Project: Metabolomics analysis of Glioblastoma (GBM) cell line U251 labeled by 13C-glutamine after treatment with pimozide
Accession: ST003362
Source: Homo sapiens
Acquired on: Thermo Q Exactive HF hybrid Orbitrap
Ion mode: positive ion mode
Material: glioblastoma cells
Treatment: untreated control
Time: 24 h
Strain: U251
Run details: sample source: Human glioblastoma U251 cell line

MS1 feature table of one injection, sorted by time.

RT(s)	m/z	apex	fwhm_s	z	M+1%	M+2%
458	287.089	9.8e5	31	-	-	-
459	283.094	2.5e5	31	-	-	-
459	335.073	4.7e5	3	1	10	-
460	271.115	5.5e5	42	1	15	-
460	299.088	5.4e5	30	-	-	-
460	625.113	4.8e5	3	1	20	9
460	652.050	4.8e5	3	1	19	-
460	204.086	3.8e5	3	-	-	-
460	190.971	1.7e5	3	-	-	-
460	674.030	1.5e5	3	-	-	-
460	168.989	3.6e5	3	-	-	-
460	150.979	1.7e5	3	-	-	-
461	205.081	2.6e5	3	-	-	-
463	282.155	1.4e5	3	-	-	-
463	299.121	5.4e5	3	1	14	-
464	102.115	1.4e5	1	-	-	-
464	164.930	8.6e5	3	-	-	-
464	180.904	2.1e5	3	-	-	-
464	168.064	1.6e5	7	-	-	-
464	132.076	7.2e5	6	1	7	3
464	382.865	1.6e5	7	-	-	-
465	191.066	4.6e5	3	1	7	-
465	249.071	3.3e5	3	-	-	-
465	278.880	2.2e5	5	-	-	-
465	262.906	9.2e5	5	-	-	-
465	273.036	1.6e5	4	-	-	-
465	124.937	1.4e5	5	-	-	-
465	158.922	6.0e5	5	-	-	-
465	256.899	1.7e5	3	-	-	-
465	360.883	2.9e5	3	-	-	-
465	458.860	2.7e5	3	-	-	-
465	293.097	1.8e5	2	-	-	-
466	144.982	3.0e5	7	-	-	-
466	176.961	1.5e5	4	-	-	-
466	338.901	4.9e5	3	-	-	-
466	204.086	4.7e5	2	-	-	-
466	186.076	2.0e5	2	-	-	-
466	138.054	1.6e5	2	-	-	-
466	120.966	3.5e5	4	-	-	-
466	116.010	2.5e5	4	-	-	-
466	436.878	2.1e5	3	-	-	-
467	428.036	9.1e5	5	1	12	4
467	336.201	2.2e5	5	1	24	-
467	450.018	1.7e5	5	-	-	-
467	352.196	1.6e5	4	-	-	-
467	584.088	9.8e5	3	1	19	-
467	405.008	5.7e5	4	-	-	-
467	589.043	4.5e5	3	1	17	-
467	615.152	1.9e5	3	1	26	-
467	290.159	1.7e5	5	-	-	-
468	152.093	3.1e5	5	-	-	-
468	116.070	2.0e5	7	-	-	-
468	324.058	2.0e5	5	-	-	-
468	258.109	1.9e5	5	-	-	-
468	135.066	1.7e5	5	-	-	-
468	228.099	4.3e5	5	1	13	-
468	198.027	1.5e5	4	-	-	-
468	172.120	1.5e5	3	-	-	-
468	136.061	4.2e5	8	-	-	-
468	263.123	2.1e5	2	-	-	-
468	385.127	1.4e5	4	-	-	-
469	268.103	3.6e5	4	-	-	-
469	422.035	3.1e5	6	-	-	-
470	180.105	2.9e5	194	-	-	-
470	303.047	2.4e5	3	-	-	-
471	104.070	3.4e5	5	-	-	-
471	188.139	2.5e5	3	-	-	-
472	283.094	1.7e5	50	-	-	-
472	287.089	6.1e5	51	1	13	7
472	345.130	4.0e5	136	-	-	-
472	357.130	2.1e5	52	-	-	-
472	401.154	1.7e5	30	-	-	-
472	197.079	3.3e5	84	-	-	-
472	343.114	1.7e5	52	1	16	-
472	245.056	4.2e5	3	1	8	-
473	327.119	1.5e5	51	1	23	-
474	187.000	5.9e5	9	-	-	-
475	140.994	1.7e5	10	-	-	-
475	144.063	1.1e6	7	1	5	-
475	208.982	2.1e5	9	-	-	-
477	246.181	7.1e5	5	-	-	-
477	427.094	2.6e5	3	-	-	-
478	205.154	6.6e5	5	1	10	-
480	260.197	1.9e5	4	1	14	-
481	618.173	6.3e5	3	1	22	13
481	635.139	1.8e5	3	1	27	15
481	308.082	3.1e5	4	2	36	-
481	312.099	1.8e5	3	-	-	-
481	310.590	1.6e5	4	-	-	-
481	260.024	1.6e5	5	-	-	-
481	277.031	9.9e5	5	1	7	-
481	299.013	7.6e5	5	1	7	-
481	320.995	1.5e5	5	-	-	-
481	294.058	4.7e5	5	1	7	-
490	160.181	2.5e5	41	-	-	-
490	170.092	1.9e5	16	-	-	-
491	598.067	3.6e5	4	-	-	-
492	405.008	1.7e5	4	1	12	-
495	444.031	1.5e5	7	-	-	-
495	404.025	1.6e5	7	-	-	-
505	362.984	3.4e5	5	-	-	-
505	358.029	2.1e5	6	-	-	-
506	322.992	8.0e5	4	-	-	-
507	371.013	1.6e5	4	-	-	-
507	243.026	1.5e5	5	-	-	-
511	459.223	1.5e5	11	-	-	-
512	843.608	1.8e5	3	-	-	-
512	191.076	3.2e5	4	-	-	-
513	84.081	6.8e5	3	1	7	-
513	129.102	5.1e5	3	-	-	-
513	148.110	2.0e5	3	-	-	-
513	841.860	2.0e5	2	-	-	-
513	841.693	1.6e5	2	-	-	-
513	842.027	1.5e5	2	-	-	-
514	841.944	1.9e5	5	-	-	-
518	843.524	1.6e5	1	-	-	-
519	194.032	4.2e5	4	-	-	-
519	157.073	3.6e5	4	-	-	-
519	200.040	2.1e5	4	-	-	-
519	841.692	2.1e5	4	-	-	-
519	95.060	1.8e5	4	-	-	-
519	93.045	1.4e5	4	-	-	-
519	841.862	2.3e5	3	-	-	-
520	129.138	5.9e5	129	-	-	-
520	843.775	1.6e5	1	-	-	-
521	130.097	3.3e5	4	-	-	-
521	197.101	1.0e6	4	1	6	-
521	176.115	5.7e5	4	-	-	-
521	158.092	3.3e5	4	-	-	-
521	213.074	1.6e5	4	-	-	-
521	349.230	5.1e5	3	1	16	-
521	70.065	1.5e5	4	-	-	-
521	841.777	1.6e5	4	-	-	-
522	309.165	1.5e5	5	-	-	-
523	841.859	1.8e5	1	-	-	-
524	116.070	4.2e5	8	1	7	-
525	133.097	4.9e5	4	1	7	-
526	325.160	2.9e5	5	-	-	-
526	487.214	4.3e5	4	1	23	-
530	268.104	6.6e5	18	1	10	-
534	419.188	1.4e5	11	-	-	-
535	419.193	1.4e5	2	1	23	-
535	204.134	1.6e5	4	-	-	-
537	144.102	2.9e5	5	-	-	-
537	419.188	1.5e5	6	-	-	-
537	161.128	1.1e6	4	-	-	-
537	102.115	2.3e5	76	-	-	-
539	93.602	1.5e5	36	-	-	-
543	246.156	1.6e5	5	-	-	-
545	209.078	1.7e5	82	-	-	-
545	144.063	1.9e5	23	-	-	-
545	265.112	3.1e5	11	1	16	-
545	211.094	2.3e5	41	-	-	-
546	69.045	2.6e5	174	-	-	-
546	253.104	1.8e5	84	-	-	-
547	74.096	3.8e5	24	-	-	-
547	222.112	9.1e5	3	1	12	-
547	309.137	5.1e5	1	1	18	-
547	620.933	2.1e5	1	-	-	-
547	136.062	6.2e5	2	1	8	-
547	170.081	4.6e5	1	1	9	-
547	420.761	4.2e5	1	2	51	-
547	327.596	3.8e5	3	2	30	-
547	180.088	2.6e5	1	-	-	-
547	192.159	2.3e5	1	-	-	-
547	271.181	2.0e5	1	2	35	-
547	146.117	1.8e5	1	-	-	-
547	118.122	1.8e5	3	-	-	-
547	330.104	1.7e5	4	-	-	-
547	101.107	1.4e5	1	-	-	-
547	204.123	1.1e6	1	1	10	-
547	202.180	9.3e5	3	1	12	-
547	129.052	8.6e5	2	-	-	-
547	152.070	4.1e5	2	-	-	-
547	206.151	3.0e5	1	2	26	-
547	308.090	2.5e5	1	-	-	-
547	116.107	2.4e5	1	-	-	-
547	142.122	2.2e5	1	-	-	-
547	88.112	2.2e5	1	-	-	-
547	124.097	1.9e5	1	-	-	-
548	102.128	8.4e5	9	1	7	-
548	110.060	1.6e5	1	-	-	-
548	89.071	2.8e5	7	-	-	-
548	419.189	1.6e5	12	-	-	-
548	159.149	1.7e5	7	-	-	-
549	307.043	4.6e5	2	1	12	8
549	327.141	2.9e5	83	1	17	-
549	152.056	2.6e5	2	-	-	-
550	252.109	9.8e5	2	-	-	-
550	284.098	7.9e5	2	-	-	-
550	291.069	7.0e5	2	1	11	-
550	322.054	4.1e5	2	1	14	-
550	137.046	3.6e5	2	-	-	-
550	209.092	1.9e5	3	-	-	-
550	306.080	6.8e5	2	1	14	-
550	252.162	1.5e5	4	-	-	-
550	168.123	8.4e5	3	1	6	-
550	192.102	1.5e5	6	-	-	-
550	189.052	2.1e5	3	-	-	-
551	229.202	3.1e5	6	1	13	-
551	185.165	9.7e5	7	-	-	-
552	199.180	3.5e5	5	-	-	-
554	484.974	1.5e5	58	-	-	-
557	419.194	1.4e5	2	-	-	-
558	311.146	3.0e5	137	-	-	-
559	177.102	1.9e5	3	-	-	-
560	401.182	1.4e5	1	-	-	-
560	262.164	4.0e5	10	1	16	-
560	258.108	4.2e5	4	1	15	-
560	280.090	4.1e5	3	1	12	-
560	255.120	1.5e5	114	-	-	-
561	299.089	3.8e5	83	-	-	-
561	502.002	2.6e5	58	-	-	-
561	174.149	2.5e5	26	-	-	-
561	343.171	2.2e5	116	-	-	-
561	369.187	1.8e5	129	-	-	-
562	267.120	3.0e5	84	-	-	-
562	247.128	2.2e5	3	-	-	-
562	301.104	2.3e5	83	-	-	-
562	375.140	1.5e5	61	-	-	-
562	278.159	2.3e5	72	-	-	-
562	447.161	1.6e5	6	-	-	-
563	131.049	6.5e5	3	-	-	-
563	264.054	3.1e5	4	-	-	-
563	204.042	3.7e5	2	-	-	-
563	118.065	1.6e5	3	-	-	-
563	188.068	1.1e6	3	1	11	-
563	210.050	5.1e5	3	1	8	-
563	357.151	3.7e5	71	-	-	-
563	414.210	1.6e5	2	-	-	-
563	371.167	1.5e5	26	-	-	-
563	219.017	1.4e5	47	-	-	-
563	107.049	4.1e5	3	-	-	-
563	297.130	2.0e5	113	-	-	-
563	426.210	1.4e5	2	-	-	-
563	149.059	3.8e5	3	-	-	-
563	419.191	3.0e5	7	-	-	-
563	91.054	2.4e5	4	-	-	-
563	415.165	2.1e5	4	-	-	-
563	493.226	1.4e5	4	-	-	-
563	359.167	3.0e5	82	1	24	-
563	431.188	2.2e5	5	-	-	-
563	417.209	1.6e5	11	-	-	-
564	140.002	1.0e6	54	-	-	-
564	435.161	2.6e5	8	-	-	-
564	401.179	2.1e5	18	-	-	-
564	419.165	1.4e5	60	-	-	-
564	210.110	1.7e5	70	-	-	-
564	345.151	7.2e5	107	-	-	-
564	283.115	4.1e5	82	1	17	-
564	341.156	3.4e5	115	-	-	-
564	399.198	1.7e5	43	-	-	-
564	200.023	7.5e5	58	-	-	-
564	285.130	4.1e5	114	-	-	-
564	373.124	3.2e5	49	1	22	-
564	158.996	5.2e5	53	-	-	-
564	339.140	1.6e5	79	-	-	-
565	361.125	4.8e5	76	-	-	-
566	313.162	2.2e5	148	-	-	-
566	100.075	9.7e5	5	-	-	-
568	419.193	1.4e5	2	-	-	-
570	257.186	3.6e5	3	1	14	-
570	116.986	3.4e5	53	-	-	-
570	269.136	3.1e5	171	-	-	-
571	419.194	1.5e5	3	-	-	-
572	112.112	2.8e5	126	-	-	-
574	177.007	4.8e5	63	-	-	-
574	181.028	1.6e5	49	-	-	-
574	189.052	2.0e5	14	-	-	-
575	168.123	8.6e5	22	-	-	-
576	218.138	2.2e5	33	-	-	-
578	188.175	1.1e6	5	1	11	5
578	218.033	3.0e5	59	-	-	-
578	158.012	5.0e5	59	-	-	-
580	100.075	4.1e5	5	-	-	-
581	137.096	3.6e5	26	-	-	-
582	130.134	4.9e5	6	-	-	-
583	419.189	1.6e5	12	-	-	-
586	177.980	2.4e5	9	-	-	-
587	175.985	6.0e5	9	-	-	-
589	240.102	1.5e5	3	-	-	-
590	419.194	1.4e5	1	-	-	-
591	295.114	1.6e5	82	-	-	-
593	419.189	1.6e5	6	-	-	-
595	280.129	1.6e5	3	-	-	-
596	208.133	2.6e5	32	-	-	-
596	279.091	1.4e5	4	-	-	-
597	329.156	7.4e5	134	-	-	-
598	104.070	1.4e5	42	-	-	-
599	234.181	6.5e5	5	-	-	-
600	419.193	1.8e5	4	-	-	-
601	419.188	1.7e5	3	-	-	-
603	199.127	2.6e5	6	2	40	-
603	413.255	1.5e5	4	-	-	-
603	385.183	3.2e5	115	-	-	-
603	173.128	6.0e5	7	-	-	-
603	298.186	6.3e5	4	-	-	-
603	287.146	1.4e5	83	-	-	-
604	443.224	1.8e5	127	-	-	-
604	365.227	2.3e5	9	-	-	-
604	239.175	2.2e5	5	-	-	-
604	387.198	1.4e5	127	-	-	-
604	504.241	1.6e5	2	-	-	-
605	490.226	2.7e5	5	-	-	-
605	433.204	1.6e5	4	-	-	-
605	493.225	1.4e5	2	-	-	-
605	459.223	2.5e5	54	-	-	-
605	564.261	2.1e5	4	-	-	-
605	380.227	2.1e5	7	-	-	-
605	502.225	2.1e5	5	-	-	-
605	351.183	1.9e5	9	-	-	-
605	381.223	1.7e5	7	-	-	-
605	320.206	1.4e5	12	-	-	-
605	483.991	2.9e5	53	-	-	-
605	260.071	6.1e5	4	1	17	-
605	90.055	1.9e5	3	-	-	-
605	184.096	6.3e5	3	-	-	-
605	419.192	3.5e5	6	-	-	-
605	477.230	2.6e5	7	-	-	-
605	324.201	2.6e5	4	1	18	-
605	354.211	2.3e5	3	-	-	-
605	439.264	1.6e5	6	-	-	-
605	499.162	1.6e5	1	-	-	-
605	122.096	3.8e5	30	-	-	-
605	477.181	2.8e5	3	-	-	-
605	171.101	2.0e5	72	-	-	-
605	76.993	1.9e5	3	-	-	-
605	72.927	1.4e5	3	-	-	-
605	209.102	1.4e5	6	-	-	-
606	483.191	3.6e5	2	-	-	-
606	318.190	2.4e5	41	-	-	-
606	264.081	2.1e5	5	-	-	-
606	489.231	1.9e5	7	-	-	-
606	336.250	1.6e5	41	-	-	-
606	414.232	1.6e5	4	-	-	-
606	292.175	2.4e5	38	-	-	-
606	113.059	2.2e5	34	-	-	-
606	410.237	1.9e5	5	-	-	-
606	396.221	1.5e5	3	-	-	-
606	338.216	1.4e5	4	-	-	-
606	533.256	1.5e5	4	-	-	-
606	415.194	3.5e5	9	-	-	-
606	177.112	1.9e5	14	-	-	-
606	393.223	1.7e5	7	-	-	-
606	89.060	1.5e5	11	-	-	-
606	398.237	1.5e5	3	-	-	-
606	213.152	1.6e5	2	-	-	-
606	280.175	1.6e5	11	-	-	-
607	403.194	4.1e5	71	-	-	-
607	431.189	2.2e5	6	-	-	-
607	548.268	1.9e5	5	-	-	-
607	397.183	1.6e5	101	-	-	-
607	473.235	1.4e5	7	-	-	-
607	231.083	3.6e5	24	-	-	-
607	86.096	1.5e5	5	-	-	-
608	103.123	2.0e5	8	-	-	-
608	401.179	1.9e5	45	-	-	-
608	146.154	2.6e5	29	-	-	-
608	187.144	1.4e5	30	-	-	-
611	130.065	2.6e5	4	-	-	-
611	271.115	8.3e5	30	-	-	-
612	209.078	1.7e5	29	-	-	-
612	233.078	3.2e5	19	-	-	-
612	133.086	2.5e5	19	-	-	-
614	253.104	1.7e5	30	-	-	-
614	148.112	3.4e5	17	-	-	-
614	369.187	1.7e5	31	-	-	-
615	182.078	1.6e5	4	-	-	-
615	197.078	2.1e5	31	-	-	-
617	173.128	4.6e5	5	-	-	-
617	192.138	4.3e5	32	-	-	-
617	312.300	2.3e5	6	-	-	-
620	211.094	2.2e5	29	-	-	-
620	157.083	5.9e5	29	-	-	-
623	236.167	3.3e5	3	-	-	-
624	287.089	6.0e5	30	-	-	-
624	104.070	1.6e5	30	-	-	-
624	283.094	1.5e5	29	-	-	-
624	301.104	2.4e5	29	-	-	-
624	357.130	2.0e5	30	-	-	-
624	343.114	1.4e5	30	-	-	-
625	164.091	1.9e5	45	-	-	-
628	144.032	5.3e5	40	-	-	-
628	167.048	3.3e5	35	-	-	-
630	176.074	2.0e5	6	-	-	-
630	203.057	3.5e5	40	-	-	-
630	175.086	5.3e5	4	-	-	-
630	183.061	3.6e5	40	-	-	-
630	225.072	2.2e5	47	-	-	-
631	166.052	3.2e5	37	1	8	-
631	119.019	4.6e5	36	-	-	-
632	221.050	3.1e5	36	-	-	-
632	186.042	5.4e5	37	-	-	-
632	160.045	4.7e5	41	-	-	-
632	204.053	2.9e5	38	-	-	-
633	143.118	1.6e5	13	-	-	-
633	179.040	3.6e5	40	-	-	-
633	163.027	2.0e5	35	-	-	-
635	367.171	1.6e5	3	-	-	-
636	184.169	2.7e5	24	-	-	-
